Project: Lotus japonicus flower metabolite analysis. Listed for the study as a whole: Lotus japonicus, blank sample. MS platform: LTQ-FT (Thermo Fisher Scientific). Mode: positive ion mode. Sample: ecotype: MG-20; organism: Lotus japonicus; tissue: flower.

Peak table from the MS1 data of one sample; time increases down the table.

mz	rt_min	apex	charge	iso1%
1273.591	45.40	1.7e4	-	-
1309.644	45.40	1.4e4	-	-
633.308	45.40	1.0e4	-	-
1284.081	45.40	6.6e3	-	-
1289.579	45.41	1.4e4	-	-
542.356	45.41	1.6e4	-	-
1306.658	45.42	3.4e4	1	84
650.775	45.42	3.2e4	-	-
826.319	45.42	1.9e4	-	-
1099.545	45.42	1.9e4	-	-
1284.583	45.44	5.3e4	-	-
953.482	45.44	4.4e4	1	52
1299.557	45.44	1.1e4	-	-
1274.092	45.44	9.0e3	-	-
651.306	45.45	3.8e4	-	-
520.277	45.45	1.4e4	-	-
1315.518	45.46	1.6e4	-	-
1254.664	45.46	1.6e4	-	-
1272.121	45.48	1.7e4	-	-
1116.550	45.48	9.8e3	-	-
1273.082	45.50	3.4e4	-	-
239.149	45.50	6.4e3	-	-
932.325	45.52	1.1e4	-	-
583.335	45.54	4.6e4	1	30
605.318	45.55	2.8e4	-	-
1247.581	45.56	4.9e4	1	64
624.291	45.56	2.6e4	2	60
528.212	45.57	1.1e4	-	-
512.205	45.59	1.1e4	-	-
1264.102	45.62	1.0e4	-	-
252.213	45.64	4.8e3	-	-
388.255	45.66	1.4e4	-	-
446.203	45.68	3.2e4	-	-
429.176	45.68	1.7e4	-	-
579.136	45.68	1.4e4	-	-
578.160	45.73	8.3e3	-	-
594.313	45.75	3.2e4	-	-
577.287	45.75	6.2e3	-	-
596.159	45.77	1.8e4	-	-
566.152	45.77	1.2e4	-	-
481.338	45.77	1.2e4	-	-
894.379	45.77	1.1e4	-	-
549.125	45.77	1.0e4	-	-
239.149	45.78	5.7e3	-	-
295.268	45.79	6.2e4	-	-
506.298	45.81	7.2e3	-	-
702.394	45.83	1.1e4	-	-
962.331	45.83	9.3e3	1	60
452.192	45.83	9.1e3	-	-
250.209	45.86	2.6e4	-	-
1247.578	45.88	4.0e4	1	70
624.291	45.88	1.5e4	2	74
1264.604	45.88	1.2e4	-	-
280.248	45.88	5.2e3	-	-
596.172	45.88	5.1e3	-	-
730.352	45.92	1.1e4	-	-
1269.561	45.92	5.0e3	-	-
596.330	45.95	1.1e4	-	-
596.256	45.95	6.5e3	-	-
306.264	45.96	7.9e3	-	-
329.237	45.96	4.3e3	-	-
846.322	45.98	1.1e4	1	59
239.149	45.98	5.4e3	-	-
1077.559	46.00	6.6e3	-	-
224.186	46.03	2.9e4	-	-
552.303	46.04	1.9e4	-	-
505.266	46.04	9.9e3	-	-
897.285	46.05	2.7e4	1	49
487.255	46.05	1.0e4	-	-
937.279	46.05	9.8e3	-	-
522.292	46.09	1.0e4	-	-
280.248	46.09	6.8e3	-	-
593.319	46.11	3.6e4	1	26
633.311	46.11	1.9e4	-	-
611.330	46.11	9.6e3	-	-
285.212	46.13	1.8e4	-	-
1268.637	46.14	1.5e4	1	57
1207.583	46.15	2.2e4	1	52
436.343	46.15	7.0e3	-	-
392.192	46.15	6.9e3	-	-
239.150	46.19	2.1e4	-	-
322.295	46.19	8.3e3	-	-
628.336	46.19	6.9e3	-	-
578.162	46.21	9.8e3	-	-
280.248	46.22	4.9e3	-	-
344.228	46.23	4.1e4	-	-
730.352	46.24	1.2e4	1	57
592.298	46.25	2.0e4	-	-
1115.534	46.26	3.4e4	-	-
1117.542	46.26	1.1e4	-	-
596.330	46.26	8.8e3	-	-
388.254	46.28	2.0e4	-	-
341.139	46.28	1.7e4	-	-
1116.538	46.29	2.0e4	-	-
934.338	46.29	1.4e4	-	-
1273.591	46.31	2.0e4	1	72
329.236	46.31	5.1e3	-	-
1119.565	46.32	1.2e4	1	58
1269.641	46.32	7.1e3	-	-
570.387	46.33	1.3e4	-	-
